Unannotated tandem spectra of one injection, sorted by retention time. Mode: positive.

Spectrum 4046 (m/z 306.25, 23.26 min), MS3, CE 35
10-100% at m/z 158.049,190.178,191.115,260.226,263.247,289.238.
0-10% at m/z 159.002,167.164,243.097,245.222,246.334,262.316.

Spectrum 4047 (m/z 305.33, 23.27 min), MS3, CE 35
10-100% at m/z 158.119,190.192,245.111,246.117,259.201,260.247,262.157,263.188,288.232,289.191.
0-10% at m/z 140.147,159.170,217.282,243.120.

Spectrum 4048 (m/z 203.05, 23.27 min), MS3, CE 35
10-100% at m/z 69.930,116.063,185.061.
0-10% at m/z 157.115.

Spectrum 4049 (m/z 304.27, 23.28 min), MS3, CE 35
10-100% at m/z 115.885,175.022,226.093,245.224,269.196,269.990,286.549,287.316.
0-10% at m/z 154.016,158.294,252.007.

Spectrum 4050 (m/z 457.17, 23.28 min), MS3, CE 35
10-100% at m/z 246.166,247.220,323.998,324.891,438.291,439.250,440.296.
0-10% at m/z 133.119,228.845,229.905,355.169,386.169,392.919,413.384.

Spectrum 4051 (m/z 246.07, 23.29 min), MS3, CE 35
10-100% at m/z 133.013,228.221,229.127.
0-10% at m/z 86.187,211.157,217.830.

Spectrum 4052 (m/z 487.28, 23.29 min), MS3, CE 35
10-100% at m/z 225.177,243.177,245.040,423.361,451.202,469.123.
0-10% at m/z 227.010,340.216,357.925,372.372,440.813.

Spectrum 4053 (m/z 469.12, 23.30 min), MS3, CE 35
10-100% at m/z 197.054,243.092,356.201,423.199,440.861,451.185.
0-10% at m/z 312.108,322.459,441.475.

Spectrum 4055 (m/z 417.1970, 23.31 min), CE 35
10-100% at m/z 203.142,399.159.
0-10% at m/z 286.110,304.268,400.404.

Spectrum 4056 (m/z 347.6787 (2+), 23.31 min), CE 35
10-100% at m/z 339.336,566.372.
0-10% at m/z 274.326,322.255,451.415,567.477.

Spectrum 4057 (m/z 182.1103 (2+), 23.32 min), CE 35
10-100% at m/z 135.953,165.029.
0-10% at m/z 154.001,270.263.

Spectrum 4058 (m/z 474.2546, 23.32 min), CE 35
10-100% at m/z 229.067,246.140,247.207,324.066,342.115,343.194,439.178,456.138,457.192.
0-10% at m/z 230.090,325.169,438.143,440.219,458.200.

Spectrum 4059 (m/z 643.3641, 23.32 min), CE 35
10-100% at m/z 322.224.
0-10% at m/z 305.209.

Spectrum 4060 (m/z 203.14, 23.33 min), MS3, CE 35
10-100% at m/z 69.948,185.002.
0-10% at m/z 116.065,157.038.

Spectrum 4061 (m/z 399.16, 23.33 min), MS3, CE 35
10-100% at m/z 185.034,266.038,294.068,381.259.
0-10% at m/z 196.842,328.309,339.240,375.881,390.194.

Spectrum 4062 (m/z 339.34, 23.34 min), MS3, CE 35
10-100% at m/z 227.055,256.592,265.645,266.275,330.471.
0-10% at m/z 120.027,198.963,257.214,309.473,310.336,316.139,322.301.

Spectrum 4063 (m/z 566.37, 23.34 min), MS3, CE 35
10-100% at m/z 451.319,452.431.
0-10% at m/z 304.293,322.225,401.324,419.278,433.324,549.384.

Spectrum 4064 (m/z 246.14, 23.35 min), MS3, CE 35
10-100% at m/z 133.049,228.216,229.118.
0-10% at m/z 211.193.

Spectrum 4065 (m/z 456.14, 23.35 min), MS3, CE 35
10-100% at m/z 133.072,229.234,246.203,324.137,438.244,439.296.
0-10% at m/z 201.313,227.970,409.959.

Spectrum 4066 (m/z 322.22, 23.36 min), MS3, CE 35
10-100% at m/z 157.002,175.036,190.101,263.126,287.146,304.388,305.272.
0-10% at m/z 120.019,140.061,158.011,259.342,262.072,276.334,288.445.

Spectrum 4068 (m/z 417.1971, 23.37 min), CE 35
10-100% at m/z 203.107,399.183.
0-10% at m/z 304.220,400.441.

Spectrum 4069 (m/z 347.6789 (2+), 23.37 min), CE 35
10-100% at m/z 339.350,566.396.
0-10% at m/z 129.029,265.555,274.249,451.359,567.436.

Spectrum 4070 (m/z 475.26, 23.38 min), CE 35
10-100% at m/z 229.073,246.149,247.182,324.052,325.039,342.093,343.216,439.145,456.218,457.216.
0-10% at m/z 230.136,438.131,440.281,458.365.

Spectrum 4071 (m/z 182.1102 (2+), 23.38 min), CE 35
10-100% at m/z 135.988,164.974.
0-10% at m/z 153.970.

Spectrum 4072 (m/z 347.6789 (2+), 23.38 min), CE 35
10-100% at m/z 339.358,566.387.
0-10% at m/z 265.543,274.328,340.313,451.323,567.483.

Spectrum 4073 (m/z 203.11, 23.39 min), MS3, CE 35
10-100% at m/z 69.850,115.942,185.084.
0-10% at m/z 157.088.

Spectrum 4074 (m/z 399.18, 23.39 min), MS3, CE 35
10-100% at m/z 185.032,265.984,294.076,381.257.

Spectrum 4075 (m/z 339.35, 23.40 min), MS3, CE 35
10-100% at m/z 227.093,265.657,266.286,330.899.
0-10% at m/z 120.043,199.143,256.647,257.494,310.164,316.518,322.297,330.214.

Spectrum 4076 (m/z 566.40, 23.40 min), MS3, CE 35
10-100% at m/z 322.231,451.370.
0-10% at m/z 286.183,304.335,401.316,419.278,452.334.

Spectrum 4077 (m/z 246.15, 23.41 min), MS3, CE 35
10-100% at m/z 132.946,227.990,229.024.
0-10% at m/z 86.025,211.208,217.774.

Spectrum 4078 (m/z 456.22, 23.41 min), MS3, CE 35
10-100% at m/z 132.982,246.198,324.267,438.181,439.146.
0-10% at m/z 167.703,228.158,229.186,295.913,355.337,356.898,385.234,393.049,410.165.

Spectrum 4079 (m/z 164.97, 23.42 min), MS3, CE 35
10-100% at m/z 122.978,146.956.
0-10% at m/z 119.001.

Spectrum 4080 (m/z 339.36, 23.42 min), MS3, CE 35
10-100% at m/z 226.997,265.742,309.590,330.551.
0-10% at m/z 120.036,199.002,256.755,310.297,316.580,322.127,331.343.

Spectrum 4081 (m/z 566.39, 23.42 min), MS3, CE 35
10-100% at m/z 451.363.
0-10% at m/z 304.384,322.241,401.421,419.363,433.502,452.433.

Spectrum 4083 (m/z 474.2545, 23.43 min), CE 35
10-100% at m/z 229.136,246.173,324.073,342.173,439.156,456.199,457.297.
0-10% at m/z 228.093,296.048,297.152,438.380,464.448.

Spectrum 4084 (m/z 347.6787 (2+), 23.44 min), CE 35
10-100% at m/z 339.374,566.432.
0-10% at m/z 129.020,265.781,274.320,451.299,567.511.

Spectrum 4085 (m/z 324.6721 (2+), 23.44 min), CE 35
10-100% at m/z 148.026,268.153,269.169,301.703,306.344,307.211,315.645,316.363,389.252,407.231,416.231,501.314,535.410,536.289.

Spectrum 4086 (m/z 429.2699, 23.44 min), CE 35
10-100% at m/z 215.030,244.172,245.142,380.928,385.131,392.022,410.933,420.030,420.925.
0-10% at m/z 373.303,379.306,385.750,386.785,396.302.

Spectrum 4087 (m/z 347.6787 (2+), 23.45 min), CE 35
10-100% at m/z 339.392,566.367.
0-10% at m/z 128.980,265.419,274.287,340.304,451.383,567.376.

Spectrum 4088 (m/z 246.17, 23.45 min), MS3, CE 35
10-100% at m/z 132.978,229.087.
0-10% at m/z 201.141,228.131.

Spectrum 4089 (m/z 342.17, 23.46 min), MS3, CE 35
10-100% at m/z 229.049,295.952,297.296,324.149.
0-10% at m/z 201.110,210.879,313.916.

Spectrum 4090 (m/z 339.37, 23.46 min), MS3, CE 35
10-100% at m/z 227.079,256.791,265.667,266.280,309.767,322.217,330.449.
0-10% at m/z 119.901,199.032,304.136,331.481.

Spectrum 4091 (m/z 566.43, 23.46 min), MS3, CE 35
10-100% at m/z 322.245,451.343.
0-10% at m/z 286.307,304.197,401.287,419.316,452.387,531.253.

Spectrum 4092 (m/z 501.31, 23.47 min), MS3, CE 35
10-100% at m/z 355.293,373.151,388.378,416.264,466.268,483.298,484.234.
0-10% at m/z 242.246,260.150,325.367,326.198,371.266,398.623,399.325.

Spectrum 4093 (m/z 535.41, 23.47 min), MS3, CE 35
10-100% at m/z 239.250,240.288,259.951,371.357,389.077,390.059,407.186,517.215,518.283.
0-10% at m/z 222.285,243.112,257.318,279.258,370.587.

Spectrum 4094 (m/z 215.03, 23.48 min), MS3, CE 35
10-100% at m/z 116.041.

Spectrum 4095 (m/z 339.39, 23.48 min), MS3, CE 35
10-100% at m/z 227.128,265.726,330.241,330.874.
0-10% at m/z 165.959,199.032,256.725,266.805,309.751,310.367,322.109,323.362.

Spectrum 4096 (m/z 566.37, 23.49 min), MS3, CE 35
10-100% at m/z 322.209,451.318.
0-10% at m/z 304.098,305.142,401.315,419.468,433.456,452.410,531.374.

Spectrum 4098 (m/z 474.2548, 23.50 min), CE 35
10-100% at m/z 229.126,246.182,324.138,342.090,439.277,456.179,457.320.
0-10% at m/z 228.283,297.201,438.200.

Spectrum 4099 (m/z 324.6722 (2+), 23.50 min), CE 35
10-100% at m/z 129.105,148.055,242.281,268.233,300.812,307.300,315.968,389.200,407.239,416.178,484.346,501.332,535.329,536.363.

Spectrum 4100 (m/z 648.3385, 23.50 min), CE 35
10-100% at m/z 242.118,260.237,352.213,370.308,389.232,390.249,407.274,416.260,484.319,501.462,535.624,613.075,630.370,631.490.

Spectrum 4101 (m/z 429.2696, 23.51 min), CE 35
10-100% at m/z 215.135,244.135,245.305,380.722,385.096,386.859,392.245,411.009,417.004,420.025.
0-10% at m/z 379.763,414.177,420.920,422.748.

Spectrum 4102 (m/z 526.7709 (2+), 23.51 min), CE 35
10-100% at m/z 203.081,474.400,518.105,802.452,850.537,851.560.
0-10% at m/z 251.150,424.985,425.927,475.001,751.489,785.531,832.474,833.588.

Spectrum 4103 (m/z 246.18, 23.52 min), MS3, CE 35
10-100% at m/z 132.982,228.200,229.139.

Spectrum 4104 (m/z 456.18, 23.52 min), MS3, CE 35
10-100% at m/z 133.015,228.190,229.062,246.140,324.163,438.281,439.202.
0-10% at m/z 296.193,323.539,410.160,411.065.

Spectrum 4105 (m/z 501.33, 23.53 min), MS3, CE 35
10-100% at m/z 242.075,355.293,373.346,398.435,416.264,466.259,483.493,484.402.
0-10% at m/z 166.911,260.183,340.314,357.312,363.253,399.395.

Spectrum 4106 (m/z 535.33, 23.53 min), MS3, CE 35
10-100% at m/z 239.183,240.154,243.046,257.424,370.312,371.292,388.311,389.230,390.212,407.382,517.464,518.331.
0-10% at m/z 215.077,500.489.

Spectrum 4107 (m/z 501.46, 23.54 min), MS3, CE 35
10-100% at m/z 355.385,373.359,399.122,416.296,466.315,483.444,484.342.
0-10% at m/z 351.219,352.474,356.163,371.326,398.170,406.342,423.121.

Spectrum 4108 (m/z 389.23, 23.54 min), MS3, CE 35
10-100% at m/z 214.174,242.032,371.258.
0-10% at m/z 165.898,260.108,343.191.

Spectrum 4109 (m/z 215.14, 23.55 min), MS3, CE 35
10-100% at m/z 116.033.

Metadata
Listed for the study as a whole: food metagenome, blank sample
Mass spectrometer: LTQ-FT (Thermo Fisher Scientific)
Sample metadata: food: Cheeses (processed); organism: food metagenome
Dataset: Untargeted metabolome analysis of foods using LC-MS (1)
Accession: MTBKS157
